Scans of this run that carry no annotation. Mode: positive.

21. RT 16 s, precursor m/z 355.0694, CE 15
strong (>30%): 250.965 254.106 266.994 267.004 268.002 285.007 324.986 327.003
medium (5-30%): 103.959 120.983 135.120 149.044 157.087 196.075 201.166 220.963 251.970 286.020 296.166 298.245 311.120 312.295 320.825 325.986 326.984 339.179 341.013 352.966

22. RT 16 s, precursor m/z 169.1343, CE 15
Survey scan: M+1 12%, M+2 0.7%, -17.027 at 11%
strong (>30%): 152.068

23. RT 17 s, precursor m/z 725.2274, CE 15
strong (>30%): 112.895 119.084 187.127 217.034 226.939 227.199 268.994 281.059 370.237 376.445 413.308 418.852 440.322 441.962 459.282 467.305 495.401 517.662 533.531 562.430 568.005 627.472 654.351 685.438 689.696 693.553 701.049 711.557

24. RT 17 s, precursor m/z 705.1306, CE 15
strong (>30%): 156.113 705.132
medium (5-30%): 112.896 168.122 185.054 207.079 240.864 282.049 283.262 338.889 355.064 362.704 386.946 387.198 410.384 424.442 430.091 444.730 454.367 502.268 528.495 530.840 559.430 564.895 570.329 591.570 633.619 659.916

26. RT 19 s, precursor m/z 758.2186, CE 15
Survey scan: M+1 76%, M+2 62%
strong (>30%): 281.051
medium (5-30%): 147.066 207.033 208.033 221.083 265.022 267.000 282.052 326.967 341.014 341.022 342.020 343.016 355.071 356.072 415.034 416.037 429.089 430.088 503.106 758.218
weak (<5%): 221.090 222.085 267.997 283.054 324.990 342.012 504.111

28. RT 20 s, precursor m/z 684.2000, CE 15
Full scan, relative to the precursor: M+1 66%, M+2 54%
strong (>30%): 207.033 221.085 341.017 355.069 429.088
medium (5-30%): 147.065 149.046 208.030 222.086 266.998 281.051 282.053 283.048 324.986 342.017 342.023 343.017 356.072 357.069 400.985 430.089 431.082 684.200
weak (<5%): 148.070 223.066 225.041 225.046 268.001

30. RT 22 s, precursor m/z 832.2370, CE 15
strong (>30%): 221.085 281.051 341.017 355.069
medium (5-30%): 147.067 207.030 207.035 222.083 222.088 266.999 282.052 283.048 326.963 342.017 356.070 357.066 359.024 400.987 415.033 417.031 429.085 430.090 503.104 832.225 832.243
weak (<5%): 239.093 416.038 505.107

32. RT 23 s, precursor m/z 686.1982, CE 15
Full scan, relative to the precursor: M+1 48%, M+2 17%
strong (>30%): 207.030 266.998 341.017 342.017 343.012 343.019 355.068 356.073 430.083 431.087
medium (5-30%): 147.066 207.035 208.037 209.029 221.081 221.087 222.084 268.994 281.054 283.049 342.024 344.013 400.982 402.989 429.082 429.093 430.094 686.204

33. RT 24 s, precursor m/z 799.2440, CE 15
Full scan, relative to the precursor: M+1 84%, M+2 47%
strong (>30%): 133.101 149.044 227.198 315.161 376.765 425.768 436.115 475.404 499.793 520.264 524.467 535.088 540.306 551.983 570.140 607.414 645.123 651.090 659.976 670.698 691.867 716.954 729.422 735.643 736.538 741.993 770.419 773.649

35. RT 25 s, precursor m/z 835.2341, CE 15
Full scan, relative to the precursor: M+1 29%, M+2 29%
strong (>30%): 221.086 223.082 267.001 281.052 282.052 283.050 341.020 355.066 356.074 357.067 417.033
medium (5-30%): 147.066 149.045 221.078 222.087 281.045 283.041 326.962 328.962 342.019 343.010 343.023 355.076 356.065 358.065 401.979 563.495 835.246

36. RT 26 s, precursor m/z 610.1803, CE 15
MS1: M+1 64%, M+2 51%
strong (>30%): 147.065 221.084 266.998 281.049 355.068
medium (5-30%): 149.042 207.029 222.084 223.079 250.970 267.998 269.996 281.042 281.055 282.054 282.062 299.062 326.960 326.968 327.969 356.066 356.076 357.061 357.074 384.952 400.982 402.979 415.036

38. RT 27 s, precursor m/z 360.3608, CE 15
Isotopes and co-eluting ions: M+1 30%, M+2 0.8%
strong (>30%): 268.300 360.356 360.361
medium (5-30%): 119.087 134.977 145.084 149.025 157.131 174.055 178.796 190.799 194.963 215.114 222.151 239.727 268.310 269.304 273.699 281.923 294.206 297.232 309.146 318.000 319.872 326.963 328.960 341.025 345.212

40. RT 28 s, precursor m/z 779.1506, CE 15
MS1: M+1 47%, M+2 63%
strong (>30%): 193.955 347.730 357.053 389.071 429.986 479.893 496.435 509.454 510.450 533.655 552.795 596.336 603.864 657.547 681.783 752.494 752.707 763.769 779.160
medium (5-30%): 114.893 289.933 350.160 534.881 537.456 586.478 636.929 655.229 772.264

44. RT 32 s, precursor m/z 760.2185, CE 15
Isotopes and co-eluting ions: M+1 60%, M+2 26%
strong (>30%): 147.064 281.051 282.053 283.047 341.017 342.016 343.014
medium (5-30%): 149.047 207.027 207.032 221.083 221.090 222.086 267.001 267.998 282.047 284.056 343.024 355.071 415.033 416.034 429.085 430.098 431.084 505.094 519.769 695.053 760.211

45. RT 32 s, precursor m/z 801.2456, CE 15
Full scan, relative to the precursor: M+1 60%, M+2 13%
strong (>30%): 133.084 139.915 184.070 232.808 403.241 434.720 481.133 562.803 570.998 571.433 586.340 586.949 596.016 622.246 631.503 687.924 692.398 694.497 715.042 728.346 780.732 789.877 793.192
medium (5-30%): 115.927 189.048 430.090 506.428 774.173

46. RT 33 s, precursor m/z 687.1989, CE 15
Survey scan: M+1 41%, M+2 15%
strong (>30%): 207.032 221.084 283.052 341.018 342.017 343.012 431.080
medium (5-30%): 147.065 266.998 268.981 268.998 281.048 282.055 319.666 325.981 326.981 343.023 344.008 344.018 357.064 389.162 400.993 429.085 430.083 430.094 431.091 432.081 606.749

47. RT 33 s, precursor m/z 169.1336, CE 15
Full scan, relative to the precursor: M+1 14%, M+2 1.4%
strong (>30%): 111.091 128.062

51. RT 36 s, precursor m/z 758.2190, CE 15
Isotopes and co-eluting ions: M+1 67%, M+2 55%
strong (>30%): 221.083 281.049 341.016
medium (5-30%): 147.066 149.046 207.032 267.002 282.053 283.051 299.060 326.961 326.969 342.018 355.071 356.074 371.407 415.031 415.039 429.085 429.093 430.090 503.100 503.108 504.102 758.223
weak (<5%): 208.031 343.013 431.084

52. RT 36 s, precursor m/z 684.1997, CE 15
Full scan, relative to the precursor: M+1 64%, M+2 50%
strong (>30%): 221.084 341.017 342.017 355.069 429.086
medium (5-30%): 147.066 207.033 222.082 222.089 266.999 281.051 283.049 324.988 326.965 343.016 356.070 359.029 400.984 401.984 430.088 431.088 684.202
weak (<5%): 149.044 207.027 223.082 267.999 282.051 357.065

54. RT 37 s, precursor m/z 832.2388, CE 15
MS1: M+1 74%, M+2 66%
strong (>30%): 221.084 266.999 281.051 355.070 356.071
medium (5-30%): 147.065 149.044 207.031 222.085 265.023 267.999 282.050 282.056 326.969 341.012 341.020 342.021 357.070 400.988 401.983 415.037 429.091 832.245
weak (<5%): 265.017 283.047 343.019 416.036 417.028

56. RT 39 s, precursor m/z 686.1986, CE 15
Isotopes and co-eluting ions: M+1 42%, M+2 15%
strong (>30%): 147.066 221.085 266.998 267.998 341.020 342.014 342.023 343.014 429.090 430.094 431.086
medium (5-30%): 160.893 207.034 208.034 222.085 223.081 267.006 268.994 281.052 282.052 283.049 324.984 325.989 356.070 393.225 400.982 429.082 686.202

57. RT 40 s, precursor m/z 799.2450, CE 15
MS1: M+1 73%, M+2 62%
strong (>30%): 351.273 524.471 610.693
medium (5-30%): 112.073 114.892 133.086 147.063 160.903 184.072 229.161 246.782 267.003 271.219 311.078 318.870 347.327 347.914 350.746 354.113 376.651 474.993 505.110 525.470 552.499 623.992 634.520 772.656 776.510

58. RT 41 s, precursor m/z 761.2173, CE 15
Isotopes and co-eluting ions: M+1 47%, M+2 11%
strong (>30%): 147.067 281.051 282.050 283.047 341.023 343.016
medium (5-30%): 149.045 149.065 207.034 208.034 209.030 221.084 222.084 266.996 296.885 328.964 341.014 342.016 342.025 344.017 355.069 356.077 357.062 357.074 415.037 417.038 761.209 761.226

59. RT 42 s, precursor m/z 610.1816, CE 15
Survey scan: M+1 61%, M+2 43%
strong (>30%): 221.084 266.998 281.050 355.069 356.073 400.981
medium (5-30%): 147.067 149.042 221.090 222.084 250.970 265.016 265.024 267.999 268.995 269.001 282.049 282.056 283.053 326.963 357.060 357.068 357.081 358.062 400.974 402.979 415.041 418.996

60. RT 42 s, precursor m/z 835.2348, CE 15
strong (>30%): 221.085 222.085 266.999 268.001 268.995 281.048 283.052 342.017 343.015 355.070 356.075 357.064 417.035 835.242
medium (5-30%): 147.066 148.064 207.031 223.081 281.056 282.050 328.963 341.014 356.063 357.076 358.072 400.988 431.096 835.224

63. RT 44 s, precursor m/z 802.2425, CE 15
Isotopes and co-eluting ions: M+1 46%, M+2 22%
strong (>30%): 227.737 243.113 268.993 358.021 377.070 389.339 434.694 456.513 469.502 469.832 521.456 529.067 547.379 562.344 595.493 608.650 609.430 613.407 654.161 685.120 717.453 724.220 744.048 767.794
medium (5-30%): 114.890 286.250 455.343 760.541

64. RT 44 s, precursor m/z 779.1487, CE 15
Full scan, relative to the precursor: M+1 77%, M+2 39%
strong (>30%): 779.150
medium (5-30%): 123.119 154.082 172.061 176.871 371.034 393.700 409.697 435.182 439.781 443.252 474.793 497.111 507.435 530.562 575.361 580.738 626.018 687.926 690.432 693.158 714.696 716.398 717.794 719.431 728.902 765.771 767.417

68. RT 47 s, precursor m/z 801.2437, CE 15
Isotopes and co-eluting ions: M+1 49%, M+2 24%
strong (>30%): 226.289 365.291 435.907 455.441 665.419 751.818
medium (5-30%): 189.948 200.231 217.839 283.292 319.891 324.837 392.944 450.119 497.292 576.440 583.924 598.967 626.147 643.301 655.506 670.481 697.222 709.875 713.422 736.407 740.204 783.101

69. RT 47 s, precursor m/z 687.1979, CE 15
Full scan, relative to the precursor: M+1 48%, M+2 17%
strong (>30%): 149.045 207.034 209.029 221.084 222.084 223.083 283.047 332.886 341.017 342.016 343.015 344.014 357.068 429.086 431.092 433.085 683.298
medium (5-30%): 147.065 207.027 208.030 266.998 269.993 355.070 357.058 402.983 430.088 431.080 432.083

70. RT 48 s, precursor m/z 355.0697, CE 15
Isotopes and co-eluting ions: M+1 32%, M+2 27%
strong (>30%): 178.966 219.255 222.933 250.966 250.972 266.997 267.006 268.001 293.842 294.940 324.984 326.965 339.181 341.019 350.963
medium (5-30%): 109.103 133.099 170.023 187.088 204.069 223.936 250.740 252.266 252.991 254.938 285.012 324.991 345.078

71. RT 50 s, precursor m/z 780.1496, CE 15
strong (>30%): 780.147
medium (5-30%): 110.104 116.896 117.092 170.120 281.050 403.166 472.405 481.387 484.398 507.442 509.452 523.493 524.456 529.134 532.951 537.405 537.481 540.682 545.658 564.780 632.080 673.809 684.580 712.984 717.352 745.557 753.591

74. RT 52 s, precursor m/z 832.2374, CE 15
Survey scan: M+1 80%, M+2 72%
strong (>30%): 221.084 266.998 281.050 341.017 355.069 356.070
medium (5-30%): 147.064 148.068 162.103 207.032 208.034 222.086 223.079 267.999 268.997 282.052 283.045 326.960 326.967 357.068 400.983 401.981 415.032 415.040 429.091 430.082 832.238
weak (<5%): 358.067

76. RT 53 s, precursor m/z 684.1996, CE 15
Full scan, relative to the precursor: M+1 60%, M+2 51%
strong (>30%): 221.084 341.017 342.018 355.071 429.089
medium (5-30%): 147.065 149.046 207.033 208.033 222.082 266.999 268.997 281.051 324.986 325.986 343.014 356.070 357.067 400.983 430.086 431.089 684.198
weak (<5%): 209.034 268.002 359.028 401.980 402.982 430.096

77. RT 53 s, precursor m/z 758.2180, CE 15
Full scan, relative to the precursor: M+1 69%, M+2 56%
strong (>30%): 281.051 341.016
medium (5-30%): 147.065 207.033 221.085 222.085 223.080 267.001 282.052 283.048 326.966 342.017 343.011 355.069 356.069 415.033 416.036 429.087 503.108 758.217
weak (<5%): 265.021 266.993 324.986 327.966 343.019 417.035 430.088 504.104

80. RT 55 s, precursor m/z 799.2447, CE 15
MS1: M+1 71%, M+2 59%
strong (>30%): 127.142 187.126 235.825 247.105 288.241 316.968 383.137 416.755 419.228 465.345 477.256 480.120 492.106 499.546 531.731 535.677 537.221 549.559 554.445 604.069 610.935 623.366 671.315 725.387 743.474 753.765 758.106 771.457

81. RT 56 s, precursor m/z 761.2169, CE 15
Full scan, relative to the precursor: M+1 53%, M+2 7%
strong (>30%): 147.064 207.030 209.028 221.088 222.089 281.050 282.047 282.053 283.051 326.967 341.016 343.010 418.033
medium (5-30%): 148.071 199.901 209.034 221.081 267.002 342.013 343.019 355.070 356.071 358.066 415.032 417.034 431.090 504.099 506.107

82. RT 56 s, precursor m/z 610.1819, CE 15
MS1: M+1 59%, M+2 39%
strong (>30%): 120.083 221.082 266.998 281.051 355.071 356.070
medium (5-30%): 146.987 147.065 149.046 205.052 222.086 223.085 237.095 265.021 268.000 268.969 268.995 282.049 357.064 400.987 401.984 406.815 415.032 610.182
weak (<5%): 133.014 207.035 265.013 285.004

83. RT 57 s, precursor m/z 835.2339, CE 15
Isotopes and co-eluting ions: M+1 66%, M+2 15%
strong (>30%): 207.035 221.084 266.999 281.051 282.052 283.048 341.020 355.072 356.065 357.060 357.069
medium (5-30%): 147.067 149.045 208.030 221.090 223.081 268.991 284.050 342.018 343.013 344.011 355.063 358.068 402.984 415.035 431.083 503.104 551.504

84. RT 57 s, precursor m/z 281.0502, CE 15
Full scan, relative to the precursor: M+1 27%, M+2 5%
strong (>30%): 192.984 250.967
medium (5-30%): 107.086 109.884 121.061 183.107 192.978 193.984 199.128 221.172 222.940 224.914 235.191 237.941 239.964 244.112 246.881 248.991 249.986 249.997 250.107 251.113 252.213 257.078 263.242 265.026 266.997 267.995

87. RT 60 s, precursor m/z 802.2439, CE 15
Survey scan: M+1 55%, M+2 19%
strong (>30%): 387.022
medium (5-30%): 129.126 184.068 287.990 307.744 330.169 337.294 340.187 376.878 392.758 395.779 428.478 461.829 550.265 649.118 660.516 665.432 678.156 690.643 700.416 705.738 729.351 750.859 751.123 768.256 776.471 782.898 784.581

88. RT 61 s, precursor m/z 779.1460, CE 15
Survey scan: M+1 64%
strong (>30%): 779.147
medium (5-30%): 177.833 181.124 202.924 231.738 338.676 488.062 544.370 565.224 655.533 715.847
weak (<5%): 199.165 207.033 209.027 241.830 268.010 325.093 333.002 367.107 393.913 429.087 489.278 509.450 510.459 533.315 591.351 596.435 618.068

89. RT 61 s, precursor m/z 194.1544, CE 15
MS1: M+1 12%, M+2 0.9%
strong (>30%): 117.055 123.069 124.097 135.060 136.111 137.088 138.092 138.118 146.097 149.039 164.115 179.153 180.085 180.135 180.157 194.151

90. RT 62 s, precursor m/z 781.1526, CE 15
strong (>30%): 781.147
medium (5-30%): 116.888 142.083 149.047 162.130 255.170 316.259 380.680 454.001 465.462 505.417 508.452 509.458 523.469 538.496 551.488 575.557 596.556 612.385 625.559 630.082 654.586 674.371 687.538 699.013 723.076 752.429 779.155

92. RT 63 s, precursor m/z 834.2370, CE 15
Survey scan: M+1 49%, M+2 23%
strong (>30%): 221.085 281.051 282.052 341.019 355.068 356.070 357.071 834.230
medium (5-30%): 147.067 207.032 208.031 222.089 223.084 266.995 267.002 267.999 268.996 282.047 283.050 283.055 300.705 326.966 342.018 355.078 415.036 429.088 647.396 834.247

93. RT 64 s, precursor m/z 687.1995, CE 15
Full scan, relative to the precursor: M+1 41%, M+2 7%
strong (>30%): 147.065 253.266 341.017 343.015 357.066
medium (5-30%): 151.041 207.033 208.034 209.032 221.085 223.082 266.997 267.998 269.002 281.047 283.053 326.981 327.982 342.011 342.024 344.011 355.076 356.074 430.090 431.080 431.088 432.086 687.194

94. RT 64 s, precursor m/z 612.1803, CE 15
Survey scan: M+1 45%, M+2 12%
strong (>30%): 149.066 186.140 266.998 267.998 281.052 282.046 283.051 355.070 356.062 356.073 357.066 402.980
medium (5-30%): 147.066 150.049 221.088 222.086 268.005 283.046 301.062 327.967 358.063 358.073 399.009 400.980 401.982 417.036 446.333 581.113

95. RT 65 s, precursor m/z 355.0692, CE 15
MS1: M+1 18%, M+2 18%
strong (>30%): 131.071 162.844 208.031 226.062 250.967 266.997 267.005 269.002 269.978 324.985 326.988 327.002 340.192 340.225 341.152 355.073
medium (5-30%): 107.064 152.970 177.065 196.167 251.854 252.960 252.967 253.969 268.003 285.005 324.329 340.032

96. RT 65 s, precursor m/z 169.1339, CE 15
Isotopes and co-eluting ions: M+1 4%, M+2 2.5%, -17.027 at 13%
strong (>30%): 111.057 115.057 143.081 154.078 155.087 169.135

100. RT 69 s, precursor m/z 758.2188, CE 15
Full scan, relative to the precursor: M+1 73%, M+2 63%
strong (>30%): 281.051 341.017
medium (5-30%): 147.066 149.044 207.032 221.084 222.084 265.020 266.999 282.052 283.048 324.987 326.966 342.018 343.015 355.070 415.034 416.037 429.088 430.090 503.105 504.114 758.215
weak (<5%): 184.072 208.034 299.064 356.069 431.086

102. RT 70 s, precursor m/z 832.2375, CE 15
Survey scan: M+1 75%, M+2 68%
strong (>30%): 221.084 281.049 341.016 355.069 356.069
medium (5-30%): 121.102 147.066 149.044 207.033 222.084 266.999 268.997 282.052 326.965 357.067 400.982 400.988 415.034 416.034 429.089 535.472 561.490 563.503 832.232
weak (<5%): 283.052 504.103 575.505 601.520

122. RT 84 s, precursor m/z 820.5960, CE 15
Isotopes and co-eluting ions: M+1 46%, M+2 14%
strong (>30%): 337.272 339.288 385.273 523.472 549.486 635.381 820.597
medium (5-30%): 133.086 177.115 338.278 340.292 386.276 521.457 524.471 547.469 548.478 550.489 551.502 552.505 575.503 576.503 577.513 577.525 636.388 651.535
weak (<5%): 551.488 578.524 623.503

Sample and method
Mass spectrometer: Waters SYNAPT G2-S
